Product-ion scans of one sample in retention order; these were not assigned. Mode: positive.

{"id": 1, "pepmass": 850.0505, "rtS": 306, "moz": [204.011, 212.976, 230.891, 239.020, 306.848, 315.994, 339.940, 392.893, 497.918, 523.945, 563.888, 583.977, 613.402, 648.955, 655.973, 676.070, 798.143, 798.216, 808.011, 808.998, 810.015, 850.043], "rel": [25, 36, 21, 21, 23, 34, 27, 21, 23, 26, 22, 20, 18, 18, 30, 21, 18, 23, 94, 34, 41, 100]}

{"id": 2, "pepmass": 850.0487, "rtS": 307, "moz": [269.085, 276.990, 299.929, 335.985, 374.674, 412.068, 413.817, 416.006, 441.998, 445.003, 451.952, 523.967, 546.241, 583.961, 594.913, 604.269, 675.965, 693.461, 761.151, 807.998, 809.009, 850.060], "rel": [7, 9, 8, 8, 8, 9, 11, 10, 7, 8, 8, 8, 7, 9, 9, 12, 10, 9, 7, 100, 28, 43]}

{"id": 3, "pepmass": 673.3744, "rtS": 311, "moz": [133.970, 177.088, 177.184, 178.088, 183.997, 193.121, 207.098, 208.103, 230.048, 249.159, 253.140, 283.148, 284.155, 303.122, 359.204, 360.187, 361.218, 368.767, 377.212, 438.194, 593.014, 673.379], "rel": [3, 45, 4, 5, 3, 4, 100, 16, 4, 4, 9, 68, 18, 3, 43, 5, 3, 3, 7, 7, 4, 33]}

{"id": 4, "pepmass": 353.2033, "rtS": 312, "moz": [165.011, 177.089, 178.096, 190.957, 207.098, 213.796, 230.118, 237.113, 245.125, 246.118, 253.139, 254.136, 272.017, 278.042, 283.151, 284.147, 313.119, 315.813, 329.158, 329.177, 330.985, 351.114], "rel": [8, 76, 6, 5, 70, 5, 9, 8, 100, 6, 62, 6, 6, 5, 14, 6, 5, 8, 5, 5, 5, 7]}

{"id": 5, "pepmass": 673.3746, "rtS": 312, "moz": [151.976, 177.089, 184.073, 207.099, 208.098, 229.023, 240.041, 259.156, 283.150, 285.027, 311.095, 313.805, 315.177, 359.206, 366.884, 374.822, 481.336, 517.652, 571.284, 594.695, 651.998, 670.592], "rel": [12, 14, 14, 100, 24, 12, 13, 12, 78, 12, 12, 14, 18, 50, 19, 13, 20, 12, 12, 15, 12, 13]}

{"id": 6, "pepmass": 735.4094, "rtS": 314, "moz": [177.087, 207.098, 208.109, 237.118, 246.042, 253.138, 283.152, 283.194, 284.149, 329.192, 359.203, 360.210, 377.222, 380.217, 389.214, 407.220, 482.677, 632.381, 673.373, 674.377, 703.391, 704.381], "rel": [59, 73, 9, 7, 7, 7, 100, 9, 10, 39, 91, 11, 16, 10, 17, 11, 7, 8, 55, 14, 66, 11]}

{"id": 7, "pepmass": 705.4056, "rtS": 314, "moz": [177.089, 207.098, 213.982, 283.152, 284.150, 295.185, 295.197, 330.201, 334.294, 336.871, 342.730, 359.211, 360.219, 377.210, 465.002, 620.015, 648.185, 661.028, 673.362, 674.391, 675.384, 703.378], "rel": [100, 43, 13, 83, 13, 13, 15, 13, 15, 16, 14, 47, 14, 30, 12, 14, 13, 12, 17, 17, 13, 33]}

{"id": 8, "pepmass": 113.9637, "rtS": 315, "moz": [90.947, 93.999, 113.964], "rel": [2, 5, 100]}

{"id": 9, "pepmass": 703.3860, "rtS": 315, "moz": [115.957, 142.998, 177.089, 178.088, 207.098, 208.107, 253.141, 283.003, 283.154, 284.152, 359.201, 377.213, 378.230, 382.851, 401.186, 410.137, 436.750, 513.259, 550.112, 567.962, 644.017, 671.397], "rel": [11, 10, 20, 8, 100, 9, 8, 9, 86, 22, 46, 19, 9, 9, 12, 11, 11, 10, 10, 14, 26, 12]}

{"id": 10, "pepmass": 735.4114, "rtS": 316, "moz": [177.090, 207.098, 207.234, 208.110, 253.139, 254.146, 283.149, 284.157, 313.164, 315.175, 359.204, 360.205, 361.216, 362.214, 369.861, 377.212, 389.216, 673.369, 674.367, 703.383, 704.386, 705.381], "rel": [56, 85, 5, 5, 5, 4, 100, 18, 4, 5, 84, 11, 4, 3, 5, 12, 9, 18, 5, 81, 27, 11]}

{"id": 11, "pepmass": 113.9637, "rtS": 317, "moz": [90.955, 113.963], "rel": [5, 100]}

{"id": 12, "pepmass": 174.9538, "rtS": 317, "moz": [90.903, 92.900, 108.914, 113.964, 116.973, 133.926, 134.931, 146.005, 151.943, 156.098, 170.117], "rel": [16, 45, 18, 29, 28, 46, 23, 5, 100, 23, 18]}

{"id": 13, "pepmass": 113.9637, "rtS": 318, "moz": [90.948, 102.008, 113.964], "rel": [11, 4, 100]}

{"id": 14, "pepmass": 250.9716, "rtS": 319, "moz": [115.962, 154.986, 165.956, 168.915, 171.009, 206.141, 209.928, 209.999, 216.910, 221.095, 227.957, 232.124, 245.973, 246.968, 249.203], "rel": [100, 32, 20, 26, 20, 29, 22, 35, 19, 29, 62, 21, 23, 16, 21]}

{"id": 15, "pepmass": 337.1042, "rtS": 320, "moz": [159.967, 186.112, 237.991, 246.045, 250.857, 255.851, 263.194, 272.869, 273.126, 278.050, 286.880, 289.868, 296.836, 307.897, 312.877, 314.139, 319.227, 333.133, 335.218, 337.109], "rel": [13, 16, 19, 16, 9, 19, 19, 7, 13, 11, 7, 3, 5, 11, 12, 7, 14, 15, 8, 100]}

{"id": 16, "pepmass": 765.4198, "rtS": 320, "moz": [177.087, 184.071, 207.101, 253.144, 254.912, 265.252, 283.151, 326.270, 359.204, 360.195, 434.362, 466.993, 523.163, 539.886, 562.301, 652.989, 704.385, 719.788, 733.382, 734.399, 735.610, 742.790], "rel": [36, 20, 55, 16, 17, 14, 100, 20, 62, 26, 19, 19, 16, 17, 23, 15, 30, 19, 60, 23, 14, 16]}

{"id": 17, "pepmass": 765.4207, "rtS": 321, "moz": [99.080, 177.091, 207.102, 253.101, 283.147, 316.861, 359.194, 360.207, 377.206, 465.659, 466.416, 489.313, 500.014, 557.871, 599.191, 667.283, 669.789, 703.392, 733.378, 733.410, 744.796, 762.591], "rel": [20, 43, 50, 19, 100, 18, 56, 49, 20, 20, 17, 19, 20, 20, 25, 17, 19, 37, 41, 32, 21, 17]}

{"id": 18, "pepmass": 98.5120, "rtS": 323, "moz": [77.997, 81.941, 86.005, 87.002, 96.963], "rel": [9, 49, 52, 100, 39]}

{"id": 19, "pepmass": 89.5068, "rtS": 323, "moz": [82.996, 87.004, 88.002], "rel": [23, 100, 18]}

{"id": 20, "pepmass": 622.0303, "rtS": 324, "moz": [163.073, 227.920, 229.924, 265.095, 266.244, 267.944, 269.932, 274.929, 289.944, 290.009, 295.155, 336.951, 352.950, 393.978, 413.986, 415.976, 475.985, 477.989, 503.672, 540.005, 558.021, 622.030], "rel": [3, 3, 3, 3, 3, 5, 4, 5, 4, 3, 3, 3, 3, 3, 4, 4, 6, 4, 3, 14, 4, 100]}

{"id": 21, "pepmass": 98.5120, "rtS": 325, "moz": [77.998, 87.002, 88.105, 90.010], "rel": [15, 100, 4, 20]}

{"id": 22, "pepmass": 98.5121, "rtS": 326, "moz": [77.999, 82.934, 87.004, 96.006], "rel": [25, 20, 100, 35]}

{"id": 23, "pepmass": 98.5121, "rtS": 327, "moz": [78.000, 87.002, 89.008, 96.009, 97.002], "rel": [11, 100, 13, 16, 10]}

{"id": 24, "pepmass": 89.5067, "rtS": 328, "moz": [87.004], "rel": [100]}

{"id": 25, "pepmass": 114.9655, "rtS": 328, "moz": [113.964, 114.074, 114.090, 114.966, 115.096], "rel": [100, 31, 29, 25, 17]}

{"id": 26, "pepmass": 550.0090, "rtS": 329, "moz": [115.964, 117.959, 133.973, 229.921, 244.930, 250.906, 294.018, 295.186, 319.935, 360.930, 413.931, 420.005, 441.190, 461.988, 487.164, 518.495, 526.996, 527.492, 528.005, 538.498, 538.546, 550.005], "rel": [21, 12, 13, 8, 7, 7, 7, 9, 7, 10, 7, 7, 8, 8, 7, 8, 100, 18, 10, 25, 7, 11]}

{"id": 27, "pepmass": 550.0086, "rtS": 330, "moz": [93.015, 115.960, 116.963, 133.970, 237.964, 250.910, 321.928, 359.031, 375.244, 376.151, 433.936, 452.973, 503.734, 507.097, 507.530, 517.992, 526.019, 526.991, 527.499, 538.503, 539.009, 539.505], "rel": [11, 63, 12, 21, 10, 12, 11, 12, 13, 12, 20, 10, 10, 10, 13, 25, 12, 100, 23, 42, 24, 11]}

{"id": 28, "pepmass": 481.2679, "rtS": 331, "moz": [161.099, 177.087, 204.907, 208.088, 212.967, 221.156, 225.112, 239.132, 241.086, 269.136, 269.175, 283.150, 296.982, 308.959, 319.149, 335.153, 357.172, 411.973, 417.226, 421.819, 422.956, 450.061], "rel": [24, 100, 34, 37, 31, 23, 24, 40, 22, 28, 22, 39, 24, 24, 25, 29, 21, 35, 25, 24, 27, 22]}

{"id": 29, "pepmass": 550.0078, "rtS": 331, "moz": [92.944, 115.930, 115.959, 116.955, 117.958, 229.915, 253.210, 272.160, 303.054, 358.792, 391.920, 453.953, 526.520, 526.987, 527.490, 527.985, 537.495, 538.503, 539.000, 539.429, 539.503, 550.009], "rel": [14, 16, 51, 11, 13, 19, 16, 12, 12, 13, 14, 20, 14, 100, 49, 15, 12, 24, 22, 13, 27, 13]}

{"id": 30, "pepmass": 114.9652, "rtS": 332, "moz": [74.930, 90.947, 100.939, 103.012, 105.940, 108.961], "rel": [100, 39, 18, 55, 42, 80]}

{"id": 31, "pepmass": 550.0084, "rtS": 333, "moz": [113.962, 115.958, 183.176, 190.959, 227.927, 291.194, 310.171, 321.925, 325.867, 342.914, 355.808, 404.325, 448.866, 453.949, 511.007, 517.986, 518.991, 526.990, 527.491, 527.999, 528.135, 538.492], "rel": [21, 13, 15, 14, 15, 14, 17, 22, 17, 19, 15, 14, 18, 19, 16, 13, 17, 100, 26, 23, 16, 17]}

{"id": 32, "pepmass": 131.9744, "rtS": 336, "moz": [90.902, 103.957, 107.019, 108.024, 111.021, 113.963, 121.963, 121.983, 131.974], "rel": [88, 94, 88, 100, 80, 50, 84, 65, 19]}

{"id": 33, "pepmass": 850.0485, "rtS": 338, "moz": [91.029, 184.076, 228.910, 250.920, 270.178, 317.939, 328.905, 331.780, 333.779, 382.846, 429.946, 451.943, 675.987, 685.946, 775.633, 777.974, 806.139, 808.004, 809.006, 811.401, 847.872, 850.047], "rel": [15, 11, 12, 9, 9, 9, 9, 9, 12, 8, 9, 10, 12, 14, 8, 10, 9, 100, 34, 10, 9, 64]}

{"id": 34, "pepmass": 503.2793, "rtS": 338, "moz": [105.037, 163.086, 177.091, 182.020, 207.094, 253.136, 254.152, 283.153, 308.928, 359.216, 392.204, 396.867, 445.216, 460.006, 461.441, 472.762, 478.504, 479.895, 487.011, 489.510, 496.217, 499.243], "rel": [24, 24, 53, 23, 97, 38, 18, 100, 23, 19, 20, 19, 33, 20, 21, 18, 17, 26, 27, 18, 18, 24]}

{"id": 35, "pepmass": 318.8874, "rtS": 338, "moz": [107.071, 141.957, 162.832, 167.949, 181.080, 220.863, 234.842, 246.857, 249.015, 253.091, 254.839, 256.837, 272.859, 273.107, 277.195, 277.867, 278.004, 278.796, 288.891, 295.874, 297.876, 317.199], "rel": [54, 59, 69, 89, 66, 69, 63, 69, 49, 79, 100, 74, 54, 49, 68, 59, 50, 69, 77, 79, 60, 46]}

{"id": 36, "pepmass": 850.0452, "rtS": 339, "moz": [215.031, 258.047, 328.367, 428.080, 537.096, 563.963, 622.004, 635.950, 657.951, 676.011, 693.995, 697.714, 704.497, 764.531, 767.017, 769.421, 771.383, 787.995, 788.453, 807.997, 809.002, 850.037], "rel": [9, 10, 12, 9, 10, 20, 10, 10, 12, 13, 12, 13, 11, 10, 10, 11, 18, 12, 11, 100, 22, 47]}

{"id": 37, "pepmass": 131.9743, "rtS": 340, "moz": [90.902, 90.964, 113.962, 116.133, 121.963], "rel": [87, 49, 100, 32, 69]}

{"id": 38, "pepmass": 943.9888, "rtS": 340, "moz": [265.846, 347.007, 347.136, 373.384, 451.878, 466.136, 483.713, 515.031, 521.005, 527.684, 549.019, 599.146, 602.259, 627.102, 654.329, 697.925, 785.521, 822.317, 824.045, 835.939, 869.492, 943.980], "rel": [16, 10, 12, 12, 10, 18, 9, 11, 12, 9, 10, 11, 9, 13, 13, 10, 10, 11, 11, 14, 9, 100]}

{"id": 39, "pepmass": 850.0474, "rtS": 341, "moz": [164.960, 303.016, 330.860, 396.996, 445.983, 454.812, 542.969, 562.054, 597.044, 663.418, 675.991, 676.987, 751.353, 783.863, 786.784, 795.030, 807.999, 809.004, 812.902, 820.278, 845.722, 850.055], "rel": [8, 9, 15, 10, 8, 8, 9, 8, 7, 9, 22, 9, 8, 12, 9, 8, 100, 15, 8, 11, 8, 36]}

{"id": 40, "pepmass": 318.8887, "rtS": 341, "moz": [90.949, 131.930, 150.939, 153.052, 171.115, 190.170, 191.839, 221.870, 225.803, 228.864, 230.873, 236.832, 237.016, 248.027, 254.833, 259.007, 276.131, 277.861, 278.120, 295.867, 295.988, 317.206], "rel": [32, 22, 24, 23, 31, 23, 30, 30, 23, 29, 25, 100, 24, 33, 40, 23, 29, 25, 25, 60, 28, 24]}

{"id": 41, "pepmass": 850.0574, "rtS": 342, "moz": [250.043, 296.035, 319.938, 331.894, 355.070, 411.934, 515.976, 563.970, 564.955, 655.969, 695.981, 730.734, 745.049, 764.569, 767.090, 769.081, 774.961, 790.047, 808.008, 808.998, 810.042, 850.056], "rel": [11, 12, 12, 14, 12, 11, 13, 15, 10, 28, 12, 12, 10, 14, 11, 11, 12, 11, 100, 18, 11, 41]}

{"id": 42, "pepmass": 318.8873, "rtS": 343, "moz": [141.956, 149.966, 163.145, 168.018, 191.088, 202.105, 213.864, 236.837, 241.075, 253.058, 254.840, 256.843, 267.893, 271.068, 272.861, 277.885, 278.895, 280.102, 295.868, 308.894, 317.032, 317.292], "rel": [49, 53, 57, 53, 60, 55, 43, 88, 62, 51, 87, 53, 52, 45, 45, 99, 70, 60, 100, 44, 52, 45]}

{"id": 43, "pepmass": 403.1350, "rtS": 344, "moz": [113.964, 147.010, 192.059, 195.915, 211.933, 213.924, 259.154, 277.990, 295.156, 319.091, 343.160, 345.042, 350.801, 357.409, 359.104, 362.110, 375.104, 376.187, 380.113, 381.169, 382.127, 398.129], "rel": [56, 15, 17, 14, 31, 23, 16, 15, 15, 17, 16, 16, 14, 24, 15, 39, 18, 15, 100, 15, 18, 60]}

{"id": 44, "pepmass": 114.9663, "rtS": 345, "moz": [90.950, 91.959, 97.065, 114.964], "rel": [55, 71, 54, 100]}

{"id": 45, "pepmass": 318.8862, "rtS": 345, "moz": [172.037, 172.972, 184.091, 191.832, 224.922, 226.847, 236.833, 237.831, 243.208, 244.869, 249.885, 254.844, 272.851, 277.863, 294.801, 295.872, 296.010, 297.090, 297.876, 297.961, 300.168, 317.211], "rel": [100, 62, 34, 28, 34, 38, 71, 37, 77, 37, 45, 70, 80, 35, 41, 87, 69, 50, 58, 56, 62, 86]}

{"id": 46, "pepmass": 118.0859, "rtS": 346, "moz": [76.930, 87.005, 90.901, 101.022, 112.983, 118.088], "rel": [4, 8, 12, 8, 6, 100]}

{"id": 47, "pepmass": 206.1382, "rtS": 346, "moz": [103.072, 109.098, 123.052, 144.004, 154.991, 163.107, 175.924, 185.026, 187.998, 189.007, 206.135], "rel": [20, 17, 21, 19, 8, 14, 13, 10, 47, 16, 100]}

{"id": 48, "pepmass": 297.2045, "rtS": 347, "moz": [126.098, 143.108, 169.194, 193.100, 206.905, 218.845, 223.044, 235.163, 235.248, 242.043, 251.242, 254.282, 257.021, 257.152, 257.247, 257.867, 258.142, 260.063, 266.109, 279.233, 280.238, 297.208], "rel": [12, 7, 11, 8, 14, 9, 6, 11, 14, 9, 10, 11, 9, 23, 6, 10, 6, 9, 12, 36, 7, 100]}

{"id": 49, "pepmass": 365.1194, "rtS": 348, "moz": [77.003, 182.950, 184.948, 195.051, 199.945, 205.968, 224.978, 241.144, 254.065, 257.208, 261.058, 267.170, 299.063, 306.062, 325.062, 328.269, 337.201, 341.100, 342.178, 343.157, 356.025, 365.123], "rel": [15, 100, 20, 18, 21, 17, 24, 16, 18, 41, 15, 17, 16, 16, 26, 14, 16, 16, 19, 64, 16, 87]}

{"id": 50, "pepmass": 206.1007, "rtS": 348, "moz": [85.102, 99.939, 109.100, 125.983, 126.970, 137.964, 163.989, 164.981, 165.026, 165.101, 183.179, 183.208, 184.958, 186.011, 186.069, 186.999, 188.001, 190.005, 191.112, 194.079, 195.080, 196.088], "rel": [16, 17, 51, 14, 13, 11, 11, 12, 3, 13, 28, 7, 16, 10, 33, 11, 100, 14, 8, 24, 61, 3]}

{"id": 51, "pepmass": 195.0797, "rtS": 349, "moz": [125.094, 152.947, 152.981, 154.964, 154.996, 155.974, 160.987, 164.086, 170.982, 172.976, 173.985, 192.120], "rel": [55, 100, 62, 82, 62, 40, 47, 57, 65, 52, 56, 64]}

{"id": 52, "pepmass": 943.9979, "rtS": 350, "moz": [187.147, 207.092, 283.151, 316.915, 322.256, 324.189, 325.038, 433.046, 462.327, 468.789, 529.089, 531.922, 576.699, 607.003, 619.530, 621.426, 662.552, 690.862, 802.388, 864.869, 876.166, 913.435], "rel": [67, 74, 59, 86, 80, 62, 70, 54, 63, 57, 65, 58, 53, 83, 59, 63, 58, 63, 66, 71, 62, 100]}

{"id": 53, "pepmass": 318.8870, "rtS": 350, "moz": [98.971, 161.060, 203.097, 208.847, 236.842, 237.078, 238.835, 240.037, 254.850, 256.220, 259.168, 269.169, 277.862, 277.924, 279.956, 294.016, 295.860, 297.056, 299.096, 300.124, 317.258, 318.888], "rel": [89, 42, 35, 65, 90, 61, 80, 49, 84, 45, 54, 62, 25, 59, 72, 63, 100, 25, 46, 73, 64, 34]}

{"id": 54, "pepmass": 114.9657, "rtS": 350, "moz": [74.933, 90.950, 99.087, 105.945], "rel": [40, 100, 25, 49]}

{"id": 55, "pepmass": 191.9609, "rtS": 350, "moz": [102.051, 122.969, 137.127, 149.942, 150.934, 151.943, 155.987, 159.121, 167.067, 167.949, 167.983, 169.935, 170.979], "rel": [22, 18, 14, 100, 13, 23, 4, 13, 4, 34, 11, 15, 17]}

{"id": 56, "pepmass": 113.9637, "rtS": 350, "moz": [113.070, 113.963, 114.047, 114.091], "rel": [5, 100, 1, 41]}

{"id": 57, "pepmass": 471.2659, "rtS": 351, "moz": [99.082, 100.036, 133.923, 139.038, 198.062, 213.167, 228.760, 243.914, 245.188, 268.224, 269.229, 270.235, 329.019, 331.035, 334.226, 359.131, 360.250, 395.128, 413.458, 418.184, 423.038, 435.972], "rel": [16, 16, 16, 20, 16, 17, 20, 19, 15, 100, 18, 19, 16, 20, 17, 17, 15, 20, 15, 21, 23, 18]}

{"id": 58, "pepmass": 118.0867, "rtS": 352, "moz": [113.962, 118.087], "rel": [18, 100]}

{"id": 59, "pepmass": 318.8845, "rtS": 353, "moz": [113.965, 139.965, 140.945, 170.165, 173.008, 191.013, 192.846, 197.186, 229.940, 236.830, 254.841, 255.954, 266.269, 273.941, 274.853, 276.166, 283.072, 295.841, 295.870, 296.061, 297.868, 317.173], "rel": [29, 27, 25, 37, 25, 26, 36, 37, 28, 100, 66, 24, 26, 31, 65, 33, 35, 29, 51, 40, 35, 39]}

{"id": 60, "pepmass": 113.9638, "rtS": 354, "moz": [89.964, 113.965], "rel": [8, 100]}

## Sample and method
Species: Homo sapiens
MS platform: maXis
Sample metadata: dentition stage: Primary; material: saliva; method: C18 reverse phase, ESI positive, maXis; extract: methanol-water (4:1); clinical group: severe dental caries
Study: Children Saliva
